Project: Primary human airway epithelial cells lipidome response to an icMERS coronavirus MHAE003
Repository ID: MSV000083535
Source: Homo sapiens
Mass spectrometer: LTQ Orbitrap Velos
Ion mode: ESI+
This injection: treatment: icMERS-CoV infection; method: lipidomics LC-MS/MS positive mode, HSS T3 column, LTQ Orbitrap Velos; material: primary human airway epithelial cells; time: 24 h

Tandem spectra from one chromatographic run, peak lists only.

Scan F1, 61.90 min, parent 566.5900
strong (>30%): 566.587
medium (5-30%): 267.268 548.577
weak (<5%): 211.205 239.237 295.300 296.332 300.327 310.310 537.580

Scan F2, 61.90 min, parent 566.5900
strong (>30%): 548.768
medium (5-30%): 537.786 538.835 547.806 549.718
weak (<5%): 211.253 520.856 530.724 536.798

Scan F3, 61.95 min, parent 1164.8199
strong (>30%): 647.376 1003.094 1024.258 1050.196 1065.810 1147.237
medium (5-30%): 369.185 509.709 533.125 551.607 577.721 613.921 637.597 646.298 677.958 701.917 730.950 830.147 836.261 844.881 901.921 922.977 974.078 985.222 1105.313 1119.286 1132.907 1159.528

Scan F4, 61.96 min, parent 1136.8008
strong (>30%): 630.786 631.817 632.915 648.805 649.874 650.765 975.106
medium (5-30%): 524.431 575.650 577.944 618.843 619.865 620.866 633.984 634.973 651.740 794.962 812.078 812.926 974.258 1119.220 1119.967
weak (<5%): 531.433 534.478 656.027 1005.453 1025.176 1109.146

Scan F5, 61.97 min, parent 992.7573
strong (>30%): 668.870
medium (5-30%): 830.297 831.027 881.086 975.100
weak (<5%): 577.773 624.009 650.907 911.913 912.556 933.374 961.113 976.034

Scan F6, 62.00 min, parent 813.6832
strong (>30%): 184.168 796.952
medium (5-30%): 185.068 629.892

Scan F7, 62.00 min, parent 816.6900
strong (>30%): 184.141 631.786 654.854
medium (5-30%): 184.996 798.975
weak (<5%): 186.142 631.170 799.862

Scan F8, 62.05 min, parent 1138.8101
strong (>30%): 364.384 375.695 514.524 526.773 550.685 556.559 580.588 652.225 780.911 828.816 854.985 977.032 1027.213 1047.131 1063.240 1105.252 1121.321
medium (5-30%): 563.761 567.610 652.911 707.783 814.260 872.793 921.057 1000.285 1041.188 1121.992 1124.321

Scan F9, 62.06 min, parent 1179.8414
strong (>30%): 712.341 796.834 974.413 1079.147 1121.239 1123.319 1145.262 1163.182
medium (5-30%): 482.491 546.224 551.700 568.867 569.809 579.667 622.640 631.708 634.628 647.538 818.732 842.047 935.506 993.162 1067.091 1069.173 1081.253 1125.331 1147.773 1164.009

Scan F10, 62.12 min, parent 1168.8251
strong (>30%): 632.892 682.968 1007.024 1088.273
medium (5-30%): 582.610 586.687 588.948 594.655 602.328 644.676 658.932 659.953 691.766 782.152 806.784 830.862 845.013 881.692 884.872 893.134 988.996 1057.111 1089.151 1110.426 1125.580 1149.832 1151.220 1152.672

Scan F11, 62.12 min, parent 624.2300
strong (>30%): 149.045 221.084 225.043 239.095 295.103 299.062 369.122
medium (5-30%): 167.056 281.051 313.114 355.070
weak (<5%): 207.031 209.012 227.022 359.029 429.087 605.641

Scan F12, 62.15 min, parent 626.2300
strong (>30%): 149.045 221.084 223.080 225.043 239.094 241.091 295.103 297.100
medium (5-30%): 151.042 167.056 222.084 226.043 227.039 240.095 281.051 282.052 283.049 296.103 299.062 300.062 301.059 313.113 315.111 357.067 369.120 370.122 371.120 608.592

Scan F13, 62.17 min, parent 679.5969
strong (>30%): 510.284 511.287 566.347 567.349
medium (5-30%): 97.101 184.073 296.331 327.078 328.079 383.139 384.144 385.148 439.202 440.206 441.209 454.225 455.230 509.280
weak (<5%): 123.117 157.012 281.173 305.358 353.180 507.521 513.842 521.677 533.018 623.421

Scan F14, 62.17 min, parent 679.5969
strong (>30%): 623.647
medium (5-30%): 567.588 619.933 622.738 660.965 661.879 662.889
weak (<5%): 566.636 621.697

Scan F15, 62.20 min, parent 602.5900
strong (>30%): 264.268
medium (5-30%): 252.268 282.279 602.582
weak (<5%): 584.576

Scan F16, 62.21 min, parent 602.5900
strong (>30%): 584.765
medium (5-30%): 282.340 572.759
weak (<5%): 265.226

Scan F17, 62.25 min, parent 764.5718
strong (>30%): 184.073 266.284 292.300
medium (5-30%): 102.128 185.077 186.077 294.315 467.373 491.371 575.503
weak (<5%): 95.085 109.101 320.332

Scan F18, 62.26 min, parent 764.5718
strong (>30%): 184.133 185.107 491.555 575.699 579.730 745.962 746.982 747.949
medium (5-30%): 320.690 479.530 577.975 578.719 617.873 618.948 639.814 640.837 677.843 683.857 692.759 701.960 705.175 706.030 706.892 707.787 708.792 719.920 729.113 729.984

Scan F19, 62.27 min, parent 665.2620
strong (>30%): 608.610 609.624 617.893 646.832 647.845
medium (5-30%): 552.534 553.508 607.802 616.961 618.857 628.833 629.886
weak (<5%): 406.501 551.459 604.809 606.964 619.996 630.881 648.964

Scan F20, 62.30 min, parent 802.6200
strong (>30%): 661.836
medium (5-30%): 184.127 659.851 660.878
weak (<5%): 185.099 662.708 678.843 785.035

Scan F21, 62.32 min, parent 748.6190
strong (>30%): 184.114 607.730
medium (5-30%): 184.949 730.875
weak (<5%): 563.808 605.859 606.771 729.912 731.904

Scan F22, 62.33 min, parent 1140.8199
strong (>30%): 556.536 582.464 1029.225 1123.328 1124.349
medium (5-30%): 357.379 374.329 532.519 538.517 540.616 554.440 564.612 580.534 649.936 678.956 702.786 776.445 802.818 812.403 814.025 839.868 856.242 900.938 978.970 1025.282 1028.175 1064.466 1109.017

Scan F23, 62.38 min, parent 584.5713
strong (>30%): 566.813
medium (5-30%): 236.949 265.054 398.670 412.683 550.918 565.805 567.765
weak (<5%): 408.694 440.683 454.679 468.665 482.740 496.758 510.797 521.798 524.793 525.685 527.770 528.693 533.679 538.822 548.831

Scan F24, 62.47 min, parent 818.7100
strong (>30%): 184.073
medium (5-30%): 185.077 186.078
weak (<5%): 125.000 264.268

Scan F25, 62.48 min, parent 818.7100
strong (>30%): 184.108 185.113
medium (5-30%): 186.192 633.837 638.799 656.910 800.938
weak (<5%): 563.406 640.966 677.604 759.934

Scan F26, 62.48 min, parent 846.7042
strong (>30%): 184.073
medium (5-30%): 185.077 186.077 661.610

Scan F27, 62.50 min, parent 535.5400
strong (>30%): 517.738
medium (5-30%): 477.774 493.737 499.734 516.774
weak (<5%): 139.049 149.197 151.170 191.213 408.685 451.738 459.734 461.726 475.661 478.823 489.765 503.831 518.704

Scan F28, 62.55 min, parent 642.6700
strong (>30%): 296.331 297.334 469.480 470.484 483.497 484.499 498.514 512.530 526.546 540.562 554.578 624.656 642.661
medium (5-30%): 298.337 299.316 300.322 437.490 438.497 455.464 456.469 468.471 497.512 511.528 525.543 539.558 553.574 568.593 623.652

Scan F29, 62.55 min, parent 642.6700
strong (>30%): 623.879 624.886
medium (5-30%): 469.662 470.654 482.695 483.678 484.673 497.688 498.711 511.699 512.711 525.828 526.727 539.776 540.738 553.762 554.779 586.551
weak (<5%): 424.668 438.670 451.656 455.678 456.668 465.756 466.724 496.693 510.694 568.788

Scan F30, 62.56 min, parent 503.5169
strong (>30%): 485.653
medium (5-30%): 109.127 123.073 149.182 167.152 191.217 447.534
weak (<5%): 121.135 125.169 132.139 133.117 137.133 139.135 195.252 251.295 415.505 419.672 446.668 475.770 484.693

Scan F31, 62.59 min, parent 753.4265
strong (>30%): 628.834 629.843 697.876 709.745 710.786 735.977
medium (5-30%): 384.682 390.473 393.464 473.737 561.538 612.845 625.930 630.828 655.813 693.815 694.786 695.889 696.852 717.822 734.963
weak (<5%): 392.469 589.831 607.974 626.938 718.857 719.888 736.987

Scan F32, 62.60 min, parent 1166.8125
strong (>30%): 472.712 500.801 538.692 554.700 582.654 606.713 623.893 694.686 825.592 828.893 843.307 885.033 1089.193 1107.776 1119.229 1149.208
medium (5-30%): 407.342 434.668 540.522 556.534 563.417 564.520 594.669 605.685 727.939 796.703 954.191 1137.574

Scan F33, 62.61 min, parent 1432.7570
strong (>30%): 562.599 791.050 925.034 954.319 1027.213 1067.121 1306.450 1373.602 1401.499 1415.144
medium (5-30%): 480.873 496.329 512.472 522.821 588.770 604.717 644.940 704.721 706.860 913.784 1020.147 1030.612 1094.325 1230.078 1249.956 1308.717 1321.757 1381.310

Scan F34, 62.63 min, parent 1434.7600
strong (>30%): 1019.853 1069.010 1162.433 1243.992 1395.677 1416.588
medium (5-30%): 321.100 517.864 603.670 754.057 782.580 829.620 836.853 841.630 878.486 923.109 953.154 998.159 1031.988 1251.509 1264.092 1300.785 1310.994 1335.958 1336.726 1365.338 1417.290 1429.254

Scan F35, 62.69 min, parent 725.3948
strong (>30%): 351.427 708.402
medium (5-30%): 340.094 707.083
weak (<5%): 352.064

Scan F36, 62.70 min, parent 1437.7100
strong (>30%): 563.013 622.076 656.501 684.780 734.787 816.019 843.025 845.270 870.549 1058.773 1099.131 1199.472 1315.278 1320.352 1326.501 1378.501 1388.313 1401.971 1419.490 1420.916
medium (5-30%): 615.753 823.761 826.133 1045.918 1081.315 1129.657 1169.639 1190.466

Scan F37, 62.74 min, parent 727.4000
strong (>30%): 710.490
medium (5-30%): 340.192 341.182 342.290 709.544 711.099
weak (<5%): 672.004 707.720

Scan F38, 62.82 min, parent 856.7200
strong (>30%): 673.628 797.620
medium (5-30%): 146.981 184.073 672.625 676.660
weak (<5%): 99.137 106.915 163.958 267.134 310.313 328.321 339.995 403.839 568.073 771.132

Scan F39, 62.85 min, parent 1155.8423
strong (>30%): 361.677 553.400 583.542 653.870 873.994 897.224 1036.091 1044.150 1082.238 1118.080 1120.267 1121.072 1138.322
medium (5-30%): 271.272 555.313 718.654 722.885 726.801 827.345 857.656 891.014 903.417 914.103 994.985 1076.895 1097.250 1124.069 1128.571

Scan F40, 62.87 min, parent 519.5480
strong (>30%): 501.740
medium (5-30%): 165.179 461.753 463.668 477.690 483.665 501.040 502.737
weak (<5%): 125.135 139.107 267.327 417.740 421.687 443.683 445.660 473.715 475.732 503.795

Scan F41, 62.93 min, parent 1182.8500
strong (>30%): 696.982 1165.199 1166.291
medium (5-30%): 487.833 527.898 534.761 545.591 548.746 594.722 595.713 600.817 625.854 628.986 716.872 746.696 819.111 841.011 844.954 862.162 873.215 969.125 1066.865 1073.979 1077.977 1123.820 1133.323 1141.594 1156.245

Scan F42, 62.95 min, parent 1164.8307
strong (>30%): 678.839 1003.101 1147.180
medium (5-30%): 410.276 559.591 562.562 590.548 624.109 661.727 664.027 727.468 728.442 734.533 777.091 815.031 841.110 861.498 863.057 881.312 898.825 961.143 989.189 1001.161 1039.525 1053.476 1091.228 1104.212 1105.385

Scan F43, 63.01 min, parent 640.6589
strong (>30%): 622.870
medium (5-30%): 394.664 454.703 464.722 510.760 524.770 538.777 552.800 566.837 578.868 580.820 594.854 623.582
weak (<5%): 468.715 478.853 482.661 492.875 494.755 496.808 506.812 508.737 520.827 522.767 534.802 536.759 550.853 564.813 604.881

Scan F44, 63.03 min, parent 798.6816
strong (>30%): 184.119 657.766 780.945
medium (5-30%): 309.386 459.507 738.846 739.890
weak (<5%): 618.865 636.756 658.409 674.957 686.854 780.264

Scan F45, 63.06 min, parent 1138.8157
strong (>30%): 380.088 578.537 634.966 795.372 815.104 956.687 977.067 1060.976 1110.215 1111.153 1121.287
medium (5-30%): 500.373 524.481 575.853 635.635 696.359 720.757 736.706 751.888 802.102 816.765 834.304 836.834 855.078 942.321 989.345 1051.893 1079.435

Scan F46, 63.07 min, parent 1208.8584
strong (>30%): 567.951 1097.323 1191.086
medium (5-30%): 358.004 568.795 597.929 605.709 634.856 642.110 643.007 646.914 649.677 723.030 864.528 890.044 939.106 943.202 971.137 1003.194 1015.373 1045.946 1046.959 1096.474 1132.363 1135.391 1150.366 1177.364 1191.833

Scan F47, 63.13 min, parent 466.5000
strong (>30%): 155.201 239.290 430.666 447.679

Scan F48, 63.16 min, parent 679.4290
strong (>30%): 623.487
medium (5-30%): 567.402 660.878 661.842
weak (<5%): 624.412

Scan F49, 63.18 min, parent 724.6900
strong (>30%): 679.551 706.909
medium (5-30%): 538.747 623.531 666.891 668.004 681.746 690.003 705.923 707.945
weak (<5%): 361.371 508.830 601.717 605.900 612.676 624.803 637.971 664.993 668.767 669.777 680.656 687.875 689.322

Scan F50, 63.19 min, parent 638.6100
strong (>30%): 620.903
medium (5-30%): 440.765 603.797 604.882 620.088 621.765
weak (<5%): 408.740 508.507 526.718 534.852 564.949 575.683 580.779 582.688 592.894 593.865 602.919 610.910

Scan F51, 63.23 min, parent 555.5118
strong (>30%): 201.253 537.803
medium (5-30%): 173.160 499.559 500.605 520.788 536.801 538.764
weak (<5%): 443.490 485.576 519.839
